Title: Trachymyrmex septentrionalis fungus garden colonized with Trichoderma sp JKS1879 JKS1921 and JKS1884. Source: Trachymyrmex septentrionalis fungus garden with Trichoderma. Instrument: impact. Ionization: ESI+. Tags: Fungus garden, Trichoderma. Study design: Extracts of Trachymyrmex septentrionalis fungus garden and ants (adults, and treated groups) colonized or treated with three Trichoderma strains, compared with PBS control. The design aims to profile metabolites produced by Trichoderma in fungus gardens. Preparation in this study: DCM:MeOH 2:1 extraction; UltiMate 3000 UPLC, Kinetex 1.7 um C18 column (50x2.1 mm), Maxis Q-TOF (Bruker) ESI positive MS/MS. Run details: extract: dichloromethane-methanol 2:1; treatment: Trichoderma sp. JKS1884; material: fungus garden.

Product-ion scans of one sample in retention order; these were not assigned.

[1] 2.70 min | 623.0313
<pre>
287.949   5%
289.943   6%
291.940   5%
331.953   11%
351.959   9%
353.955   5%
393.969   19%
413.976   13%
415.971   12%
455.987   18%
457.983   7%
475.993   21%
477.989   38%
478.987   4%
540.005   90%
541.008   11%
558.016   33%
623.031   100%
</pre>

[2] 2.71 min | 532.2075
<pre>
173.132   4%
201.124   4%
221.093   2%
236.147   3%
303.118   3%
319.097   3%
429.144   42%
430.148   7%
445.141   100%
446.141   25%
447.139   6%
448.147   3%
458.171   29%
459.171   11%
460.173   2%
466.241   3%
488.220   3%
532.207   7%
</pre>

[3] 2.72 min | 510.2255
<pre>
111.060   6%
127.036   11%
145.045   8%
186.107   4%
199.113   4%
203.072   11%
217.123   8%
221.082   29%
222.085   4%
245.119   13%
263.128   8%
281.139   4%
389.152   12%
407.163   22%
408.167   5%
466.236   100%
467.240   25%
468.240   6%
</pre>

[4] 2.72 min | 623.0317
<pre>
287.947   4%
289.943   6%
290.927   4%
331.954   12%
351.959   7%
353.954   4%
393.969   21%
413.975   14%
415.970   12%
455.986   17%
457.984   5%
475.993   22%
477.988   36%
540.006   90%
541.009   11%
558.016   31%
559.017   4%
623.032   100%
</pre>

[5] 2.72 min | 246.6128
<pre>
126.029   20%
127.036   100%
129.075   28%
133.104   14%
143.091   17%
145.107   14%
155.089   13%
156.098   12%
158.107   14%
159.116   15%
160.091   17%
171.116   37%
185.102   28%
186.106   39%
199.116   17%
203.073   16%
217.123   19%
230.105   15%
</pre>

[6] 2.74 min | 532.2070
<pre>
201.124   1%
221.076   2%
303.121   2%
319.095   1%
399.159   1%
401.153   2%
429.145   28%
430.147   7%
431.144   2%
445.139   100%
446.143   16%
447.137   6%
458.171   27%
459.177   6%
460.169   1%
488.225   2%
489.225   1%
532.208   5%
</pre>

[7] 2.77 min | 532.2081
<pre>
165.014   2%
213.122   2%
217.123   2%
303.123   3%
339.147   1%
399.166   2%
429.144   26%
430.147   7%
431.142   2%
445.139   100%
446.141   19%
447.136   7%
448.148   2%
458.171   29%
459.172   8%
466.235   2%
488.218   3%
532.206   5%
</pre>

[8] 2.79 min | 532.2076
<pre>
201.116   3%
217.121   4%
234.093   3%
254.097   3%
293.160   4%
303.126   3%
304.142   3%
416.196   6%
429.148   17%
430.150   5%
445.073   4%
445.139   100%
446.143   16%
447.138   4%
458.171   23%
459.177   5%
472.188   3%
532.210   9%
</pre>

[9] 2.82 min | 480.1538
<pre>
114.069   7%
120.085   15%
127.035   9%
136.061   7%
136.079   41%
168.072   10%
173.095   8%
185.099   100%
186.102   23%
187.097   17%
201.129   13%
230.097   12%
243.133   8%
279.129   9%
353.102   68%
354.107   20%
355.098   7%
437.083   8%
</pre>

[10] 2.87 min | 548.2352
<pre>
149.100   4%
189.127   4%
199.115   5%
201.130   5%
203.072   9%
217.125   7%
221.083   37%
222.080   4%
227.109   5%
245.117   16%
263.131   6%
390.202   10%
398.178   4%
416.140   5%
416.192   100%
417.193   17%
432.186   4%
548.233   8%
</pre>

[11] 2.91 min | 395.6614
<pre>
110.078   4%
116.074   7%
118.090   100%
136.080   9%
159.085   4%
169.125   5%
175.079   4%
199.111   5%
203.074   6%
220.098   16%
221.080   30%
227.112   6%
235.133   7%
238.109   10%
245.118   6%
263.127   5%
281.141   4%
295.163   6%
</pre>

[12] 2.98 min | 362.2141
<pre>
114.132   100%
115.134   7%
116.073   4%
120.084   10%
171.151   7%
175.122   23%
185.105   8%
199.154   4%
201.125   24%
203.120   5%
214.089   14%
231.113   13%
257.160   22%
258.163   5%
259.110   4%
288.204   9%
295.107   6%
344.198   15%
</pre>

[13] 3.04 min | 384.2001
<pre>
131.089   13%
149.097   10%
171.114   14%
175.076   33%
177.089   12%
189.129   22%
199.116   29%
200.113   12%
203.072   64%
203.107   11%
204.080   12%
217.121   27%
221.081   100%
222.084   17%
227.105   12%
235.130   20%
245.117   35%
263.129   11%
</pre>

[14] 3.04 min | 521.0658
<pre>
183.113   15%
201.128   14%
205.023   10%
221.081   8%
229.049   12%
231.015   22%
233.011   9%
241.192   9%
269.082   9%
285.078   8%
291.062   18%
313.077   28%
314.083   12%
429.125   64%
430.125   13%
455.108   18%
456.108   9%
521.064   100%
</pre>

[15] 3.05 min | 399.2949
<pre>
104.111   8%
118.093   15%
127.094   14%
134.053   9%
155.082   25%
170.064   10%
171.148   13%
185.103   7%
201.160   100%
208.063   16%
213.124   8%
229.155   11%
245.120   8%
247.126   12%
249.076   8%
278.097   8%
302.152   9%
397.172   8%
</pre>

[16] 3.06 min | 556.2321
<pre>
175.077   13%
199.111   18%
200.085   18%
201.129   16%
203.073   29%
217.122   42%
221.082   100%
222.086   18%
233.100   10%
245.117   53%
260.123   11%
261.094   21%
263.126   19%
276.103   87%
277.100   10%
279.103   11%
461.136   18%
556.233   93%
</pre>

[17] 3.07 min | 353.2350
<pre>
100.120   10%
114.133   100%
120.085   29%
121.085   7%
165.101   8%
175.122   28%
185.106   11%
201.096   8%
202.108   20%
221.096   6%
227.106   7%
245.107   6%
252.124   6%
263.107   6%
271.171   8%
277.155   18%
288.198   9%
341.089   7%
</pre>

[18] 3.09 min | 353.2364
<pre>
114.131   100%
115.136   12%
120.087   19%
136.080   7%
157.139   11%
159.083   8%
165.102   7%
165.124   8%
175.120   28%
185.105   19%
202.107   8%
216.124   9%
235.108   9%
271.170   7%
277.155   16%
288.202   13%
293.167   12%
351.152   8%
</pre>

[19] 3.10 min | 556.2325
<pre>
158.049   20%
159.083   13%
171.119   14%
175.076   13%
199.113   18%
203.071   41%
217.124   35%
221.082   100%
222.083   18%
227.106   12%
235.132   12%
245.118   44%
260.124   23%
261.094   18%
263.128   21%
276.102   76%
279.105   13%
556.233   90%
</pre>

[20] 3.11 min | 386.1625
<pre>
131.091   10%
159.084   9%
163.075   10%
173.135   12%
175.074   9%
177.054   8%
187.078   9%
191.070   10%
201.129   12%
219.140   10%
229.123   13%
246.148   19%
247.133   70%
261.093   9%
279.105   13%
350.142   100%
351.144   20%
368.152   19%
</pre>

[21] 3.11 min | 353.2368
<pre>
114.132   100%
115.136   9%
120.085   34%
121.087   7%
143.099   6%
165.106   13%
175.121   33%
185.108   12%
195.150   10%
202.110   13%
216.129   10%
217.131   8%
249.125   6%
251.067   9%
261.163   8%
277.153   19%
279.064   9%
288.203   15%
</pre>

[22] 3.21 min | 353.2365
<pre>
100.116   7%
114.132   100%
115.135   9%
120.085   11%
130.127   3%
136.081   16%
142.088   2%
175.122   17%
176.130   3%
185.105   8%
249.161   13%
250.163   3%
271.175   4%
277.152   4%
285.189   2%
288.203   5%
302.218   2%
324.230   3%
</pre>

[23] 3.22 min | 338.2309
<pre>
100.116   13%
114.132   100%
115.134   16%
116.077   5%
120.084   47%
143.122   8%
158.096   9%
175.121   22%
185.104   24%
186.112   8%
189.119   6%
219.150   31%
220.154   7%
224.138   5%
233.163   9%
247.147   9%
271.178   9%
288.203   13%
</pre>

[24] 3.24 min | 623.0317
<pre>
289.943   7%
291.937   4%
321.130   7%
331.953   12%
351.959   8%
353.955   5%
393.969   20%
395.967   5%
413.976   14%
415.972   13%
455.986   18%
457.983   6%
475.993   20%
477.989   40%
540.005   97%
541.007   11%
558.016   31%
623.032   100%
</pre>

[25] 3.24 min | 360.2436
<pre>
100.118   21%
101.121   6%
114.133   100%
115.136   10%
116.073   6%
120.084   21%
156.105   4%
165.104   9%
175.122   27%
176.076   4%
176.125   4%
185.106   10%
199.182   12%
231.148   11%
233.165   6%
277.154   10%
302.221   8%
303.219   4%
</pre>

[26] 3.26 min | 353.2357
<pre>
100.117   3%
114.099   3%
114.131   100%
115.136   11%
120.084   4%
136.079   23%
142.090   4%
158.094   2%
175.121   16%
176.125   2%
178.052   3%
185.103   10%
234.112   12%
235.113   3%
249.161   21%
271.174   6%
277.151   5%
288.203   8%
</pre>

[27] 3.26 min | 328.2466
<pre>
100.117   3%
114.097   5%
114.132   100%
115.136   7%
142.088   2%
158.096   2%
175.120   17%
176.122   2%
185.105   12%
187.145   3%
199.182   20%
200.184   3%
227.176   10%
228.176   2%
271.174   7%
272.180   2%
288.204   10%
289.205   2%
</pre>

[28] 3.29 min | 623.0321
<pre>
289.941   6%
291.938   5%
331.955   9%
351.961   8%
353.955   4%
373.963   4%
393.969   22%
413.977   13%
415.972   11%
455.987   19%
457.983   5%
475.992   21%
477.989   39%
478.987   5%
540.005   93%
541.009   11%
558.016   31%
623.032   100%
</pre>

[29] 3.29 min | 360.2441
<pre>
100.118   29%
114.132   100%
115.137   8%
120.085   28%
130.125   16%
131.088   6%
158.098   4%
163.077   4%
165.104   11%
173.135   7%
175.121   21%
185.104   14%
191.143   5%
209.167   4%
233.168   10%
277.153   11%
285.192   5%
302.224   9%
</pre>

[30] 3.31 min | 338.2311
<pre>
100.117   100%
101.121   9%
114.095   9%
114.133   19%
120.085   46%
142.088   9%
175.121   73%
176.122   5%
185.105   29%
227.176   6%
233.166   76%
234.115   5%
234.168   11%
239.150   7%
261.161   24%
271.176   18%
288.203   37%
289.205   5%
</pre>

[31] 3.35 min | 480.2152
<pre>
114.131   64%
125.039   89%
131.089   25%
159.082   30%
171.119   34%
173.137   23%
185.103   25%
199.113   42%
201.127   30%
203.072   56%
217.124   64%
219.047   100%
227.107   35%
233.101   81%
245.115   32%
261.094   86%
271.144   31%
279.103   36%
</pre>

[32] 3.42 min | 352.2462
<pre>
100.118   32%
101.119   2%
114.132   100%
115.135   9%
120.085   16%
121.086   2%
128.110   3%
156.105   2%
175.121   18%
185.105   10%
233.165   36%
234.170   5%
253.168   3%
261.158   7%
285.191   6%
286.195   2%
302.220   12%
303.220   2%
</pre>

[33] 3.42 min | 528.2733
<pre>
114.133   9%
126.033   5%
127.037   22%
184.091   49%
185.099   100%
186.105   33%
187.101   4%
201.159   3%
221.082   3%
229.089   3%
230.098   4%
233.165   2%
407.196   5%
425.210   3%
484.283   35%
485.285   9%
486.283   4%
528.271   3%
</pre>

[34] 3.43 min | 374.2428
<pre>
114.129   22%
120.087   13%
130.071   14%
178.052   55%
179.049   9%
194.050   18%
204.971   11%
209.135   10%
213.070   11%
214.090   15%
227.108   12%
229.151   10%
232.100   100%
233.097   15%
234.115   14%
267.101   11%
268.099   12%
311.204   11%
</pre>

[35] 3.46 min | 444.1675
<pre>
120.085   9%
130.053   29%
131.088   8%
143.087   9%
145.066   8%
151.042   14%
159.082   11%
162.024   15%
165.056   11%
173.132   12%
177.056   13%
183.117   12%
187.078   11%
201.129   17%
205.087   8%
247.133   100%
248.137   21%
279.107   32%
</pre>

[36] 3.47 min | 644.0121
<pre>
102.061   12%
114.134   25%
115.136   13%
128.076   20%
175.118   20%
185.102   14%
187.112   12%
213.127   23%
245.118   13%
253.140   15%
257.112   100%
258.114   20%
295.203   14%
342.203   25%
350.092   10%
370.197   43%
562.367   17%
644.017   19%
</pre>

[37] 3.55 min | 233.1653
<pre>
95.089   5%
105.074   6%
115.061   5%
117.077   6%
119.085   8%
121.048   5%
131.090   8%
135.045   5%
146.107   6%
149.028   13%
150.059   8%
151.042   12%
154.081   6%
159.128   7%
166.054   6%
178.052   100%
192.067   42%
231.149   9%
</pre>

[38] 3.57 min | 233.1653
<pre>
107.089   6%
116.049   5%
128.065   7%
131.088   16%
145.101   7%
147.085   6%
149.024   11%
157.067   7%
164.070   5%
165.071   5%
174.081   26%
175.084   5%
175.121   8%
178.051   100%
179.063   8%
192.069   31%
231.054   5%
231.151   13%
</pre>

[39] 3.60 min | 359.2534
<pre>
100.117   48%
114.133   100%
115.133   15%
120.086   22%
128.147   35%
159.083   10%
175.119   22%
185.106   14%
233.165   27%
234.164   10%
264.045   15%
279.065   25%
292.039   17%
302.220   24%
307.066   10%
324.066   12%
342.075   22%
357.096   12%
</pre>

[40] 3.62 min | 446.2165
<pre>
114.131   6%
120.085   100%
121.089   8%
131.054   6%
143.090   7%
149.064   9%
161.063   5%
166.089   44%
171.118   12%
175.078   15%
175.117   5%
189.132   8%
199.114   7%
200.117   5%
203.073   20%
217.123   15%
245.116   11%
263.124   5%
</pre>

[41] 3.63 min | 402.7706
<pre>
100.115   23%
109.107   11%
114.132   100%
119.091   9%
131.089   9%
137.100   42%
138.104   9%
155.109   40%
165.093   30%
175.123   10%
183.103   21%
201.114   18%
224.156   11%
233.164   13%
275.078   13%
276.163   13%
388.263   10%
401.247   9%
</pre>

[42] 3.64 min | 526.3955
<pre>
100.117   3%
114.131   12%
118.127   9%
120.085   1%
175.117   2%
185.103   2%
197.167   4%
199.181   22%
200.186   3%
215.176   100%
216.180   12%
227.176   19%
228.180   3%
233.166   3%
302.148   4%
312.226   4%
388.259   2%
484.279   2%
</pre>

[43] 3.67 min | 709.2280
<pre>
221.082   2%
239.070   22%
240.075   4%
249.092   8%
253.088   2%
267.102   8%
277.086   11%
279.100   7%
281.081   100%
282.084   22%
283.088   4%
308.103   3%
309.112   40%
310.115   8%
337.107   12%
338.111   2%
355.117   50%
356.118   9%
</pre>

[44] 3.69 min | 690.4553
<pre>
114.132   98%
115.135   6%
142.088   5%
210.149   6%
227.176   9%
261.196   23%
272.161   5%
289.190   62%
290.192   10%
357.216   7%
374.279   3%
402.274   100%
403.277   23%
404.281   3%
515.358   83%
516.361   29%
517.364   4%
690.451   8%
</pre>

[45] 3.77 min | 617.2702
<pre>
126.095   38%
203.072   37%
217.124   28%
221.081   58%
222.085   11%
231.114   10%
245.118   47%
249.124   60%
250.124   16%
263.130   36%
264.127   9%
291.134   100%
292.137   14%
295.126   8%
319.132   26%
337.139   14%
393.967   10%
540.007   16%
</pre>

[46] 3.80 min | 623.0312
<pre>
287.948   4%
289.944   5%
331.953   10%
351.960   7%
353.956   4%
373.964   5%
393.969   22%
413.978   14%
415.972   14%
455.985   19%
457.980   6%
475.993   20%
477.990   36%
478.987   4%
540.005   98%
541.007   11%
558.017   33%
623.032   100%
</pre>

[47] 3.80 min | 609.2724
<pre>
197.130   30%
199.114   8%
203.072   25%
215.176   9%
217.125   16%
221.081   100%
222.083   15%
235.133   12%
245.119   39%
263.129   20%
281.138   15%
289.137   10%
310.211   29%
372.213   10%
395.265   15%
400.207   14%
471.279   19%
499.274   18%
</pre>

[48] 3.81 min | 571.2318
<pre>
159.082   5%
172.064   6%
173.050   4%
184.024   8%
184.071   4%
201.130   5%
203.068   4%
204.124   100%
205.129   9%
206.131   5%
217.128   4%
221.081   4%
232.119   10%
245.123   5%
275.124   36%
319.154   18%
320.149   4%
571.229   21%
</pre>

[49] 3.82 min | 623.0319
<pre>
287.947   4%
289.942   6%
331.954   11%
351.958   8%
391.974   4%
393.970   22%
413.977   13%
415.972   12%
455.986   19%
457.981   7%
475.992   21%
477.989   34%
478.986   5%
540.005   98%
541.008   11%
558.016   30%
559.020   5%
623.032   100%
</pre>

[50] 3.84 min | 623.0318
<pre>
287.949   4%
289.943   6%
331.953   13%
351.960   7%
352.946   4%
353.956   5%
393.970   19%
413.976   11%
415.970   14%
455.988   17%
457.983   6%
475.994   19%
477.990   34%
478.986   4%
540.005   96%
541.007   11%
558.016   35%
623.033   100%
</pre>

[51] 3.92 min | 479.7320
<pre>
110.076   32%
114.132   9%
120.084   6%
157.078   6%
159.115   100%
160.117   7%
187.109   10%
188.072   17%
221.083   6%
237.136   7%
269.106   5%
304.145   30%
327.115   7%
332.138   34%
342.156   12%
343.160   6%
344.137   9%
431.207   13%
</pre>

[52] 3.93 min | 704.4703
<pre>
114.132   90%
115.136   8%
224.167   7%
241.195   9%
261.196   19%
286.176   5%
289.191   43%
290.195   9%
303.201   13%
371.232   5%
374.280   5%
402.274   100%
403.277   27%
404.279   5%
529.374   70%
530.377   27%
531.377   7%
704.470   8%
</pre>

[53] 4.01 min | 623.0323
<pre>
159.115   7%
211.146   6%
289.944   6%
303.120   5%
324.226   6%
331.952   9%
351.962   9%
393.970   19%
413.976   13%
415.971   12%
455.985   17%
457.980   5%
475.991   20%
477.989   33%
540.005   95%
541.007   12%
558.016   30%
623.032   100%
</pre>

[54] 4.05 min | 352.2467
<pre>
100.117   25%
101.118   6%
114.132   100%
115.135   6%
120.085   19%
156.104   5%
158.096   4%
175.121   14%
185.104   10%
217.098   7%
217.125   5%
218.080   5%
233.166   29%
247.112   6%
253.171   4%
261.159   12%
285.192   12%
302.217   6%
</pre>

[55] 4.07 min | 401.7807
<pre>
114.131   100%
171.120   11%
173.097   20%
175.120   14%
191.108   16%
197.134   11%
209.137   24%
227.143   16%
233.165   32%
250.174   32%
251.177   19%
261.161   21%
267.172   20%
269.189   20%
285.185   12%
288.202   23%
374.247   35%
399.250   13%
</pre>

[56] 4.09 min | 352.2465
<pre>
100.117   29%
114.132   100%
115.136   9%
120.086   21%
157.101   9%
173.138   4%
175.124   18%
185.104   15%
224.165   6%
227.142   3%
233.166   28%
234.169   8%
261.155   5%
285.190   7%
289.226   4%
296.065   7%
302.212   8%
350.246   4%
</pre>

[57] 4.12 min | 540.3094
<pre>
114.133   2%
126.028   6%
127.036   8%
167.148   2%
177.049   2%
185.099   100%
186.105   31%
187.106   5%
215.158   1%
229.089   5%
230.096   17%
231.098   2%
236.121   5%
245.082   1%
245.116   1%
274.229   3%
336.209   3%
403.240   2%
</pre>

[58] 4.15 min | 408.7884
<pre>
100.117   35%
114.132   100%
115.136   9%
120.085   8%
175.120   3%
185.103   4%
233.166   23%
234.169   4%
253.166   3%
261.159   9%
271.177   3%
288.204   16%
289.200   3%
298.189   9%
299.191   3%
302.218   8%
388.258   29%
389.263   5%
</pre>

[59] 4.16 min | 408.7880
<pre>
100.117   29%
101.120   3%
114.132   100%
115.135   9%
120.086   9%
156.108   3%
175.123   3%
185.106   3%
233.165   21%
234.171   3%
253.166   3%
261.160   8%
288.203   13%
289.201   2%
298.188   7%
302.217   5%
388.258   20%
389.262   5%
</pre>

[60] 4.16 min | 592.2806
<pre>
100.116   13%
114.132   100%
115.134   8%
175.118   6%
185.099   5%
201.134   4%
203.075   4%
221.083   6%
233.163   8%
245.116   6%
302.218   5%
337.150   3%
388.259   18%
389.262   6%
402.274   5%
562.371   26%
563.370   10%
592.276   4%
</pre>

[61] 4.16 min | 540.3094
<pre>
114.132   5%
126.028   3%
127.036   7%
185.100   100%
186.106   36%
187.098   5%
203.070   2%
217.123   3%
218.046   3%
229.089   5%
230.096   20%
231.098   2%
236.121   8%
245.078   3%
245.117   3%
264.153   3%
360.264   2%
403.239   4%
</pre>

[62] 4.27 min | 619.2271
<pre>
261.146   2%
303.120   26%
304.124   5%
305.135   5%
331.954   2%
339.096   4%
393.970   4%
413.975   2%
415.971   2%
455.986   3%
475.993   4%
477.988   7%
540.005   19%
541.008   1%
558.017   6%
588.333   3%
616.331   100%
617.334   61%
</pre>

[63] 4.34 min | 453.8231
<pre>
104.112   6%
183.151   49%
184.155   7%
185.166   39%
197.131   10%
201.161   100%
202.164   14%
211.145   87%
212.147   12%
213.160   38%
215.176   13%
298.213   11%
310.212   12%
324.228   83%
325.231   16%
395.263   7%
409.281   25%
410.282   7%
</pre>

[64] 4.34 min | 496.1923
<pre>
100.118   6%
114.132   17%
115.133   5%
128.147   8%
153.040   10%
159.062   5%
176.069   5%
185.037   4%
188.073   6%
203.077   4%
217.099   59%
218.105   14%
221.080   9%
233.165   6%
245.093   100%
246.095   19%
293.094   17%
313.153   6%
</pre>

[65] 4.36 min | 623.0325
<pre>
287.948   4%
289.942   6%
331.953   9%
333.948   4%
351.961   8%
353.956   5%
393.971   22%
413.975   14%
415.972   13%
455.987   20%
457.984   7%
475.992   21%
477.989   34%
478.982   5%
540.006   100%
541.006   11%
558.017   32%
623.033   94%
</pre>

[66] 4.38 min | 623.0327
<pre>
269.937   4%
287.946   4%
289.943   4%
331.953   11%
351.960   7%
353.956   5%
393.971   20%
413.977   14%
415.971   12%
455.986   16%
457.983   6%
475.992   21%
477.988   39%
478.987   5%
540.006   92%
541.010   10%
558.018   28%
623.032   100%
</pre>

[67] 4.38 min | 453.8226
<pre>
104.112   8%
183.150   70%
184.154   11%
185.166   34%
197.133   9%
201.161   89%
211.145   100%
212.150   13%
213.161   33%
214.162   7%
215.173   13%
248.055   14%
298.215   15%
310.210   10%
324.226   56%
325.231   16%
395.264   6%
409.279   23%
</pre>

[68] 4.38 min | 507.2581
<pre>
130.055   8%
157.079   22%
159.095   7%
175.073   25%
185.056   14%
188.070   10%
203.068   25%
269.109   8%
270.160   100%
271.162   18%
284.123   11%
298.154   56%
299.156   11%
302.151   37%
369.226   9%
411.235   26%
412.239   11%
441.189   15%
</pre>

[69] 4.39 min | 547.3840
<pre>
100.116   7%
110.077   12%
114.132   100%
115.134   6%
120.086   4%
131.091   3%
146.120   3%
221.085   5%
227.120   3%
233.168   3%
261.200   6%
289.191   11%
304.142   7%
305.142   3%
332.138   6%
333.142   3%
388.259   5%
402.276   6%
</pre>

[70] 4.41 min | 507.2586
<pre>
157.078   18%
159.094   6%
175.073   18%
185.059   14%
188.074   9%
203.069   24%
205.099   8%
269.107   7%
270.161   100%
271.165   21%
284.121   11%
298.154   53%
299.154   12%
302.149   32%
411.233   24%
429.199   7%
441.193   16%
486.210   9%
</pre>

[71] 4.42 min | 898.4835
<pre>
270.161   36%
271.161   9%
298.154   55%
299.157   9%
302.150   73%
303.152   12%
411.238   81%
412.240   21%
415.235   17%
441.193   15%
486.213   21%
712.383   100%
713.385   44%
714.386   12%
757.403   10%
785.404   9%
870.485   15%
898.484   36%
</pre>

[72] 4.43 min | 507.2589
<pre>
130.055   16%
157.078   13%
162.024   15%
175.074   31%
185.061   15%
188.072   10%
203.067   26%
269.103   9%
270.159   100%
271.162   25%
284.126   11%
298.155   47%
302.149   42%
327.231   8%
359.202   17%
411.238   30%
441.191   13%
486.210   8%
</pre>

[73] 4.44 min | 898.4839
<pre>
270.160   30%
298.155   45%
299.156   10%
302.149   60%
303.153   12%
411.238   78%
412.240   21%
415.232   15%
441.190   15%
486.211   19%
601.261   9%
712.382   100%
713.385   45%
714.390   11%
757.404   8%
785.401   11%
870.487   14%
898.483   35%
</pre>

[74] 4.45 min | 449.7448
<pre>
114.096   5%
130.067   7%
157.079   22%
159.115   60%
187.110   9%
188.071   18%
205.098   10%
269.108   9%
270.160   100%
271.163   17%
298.154   50%
299.159   8%
302.149   23%
344.137   9%
411.236   24%
412.246   6%
441.190   15%
442.194   6%
</pre>
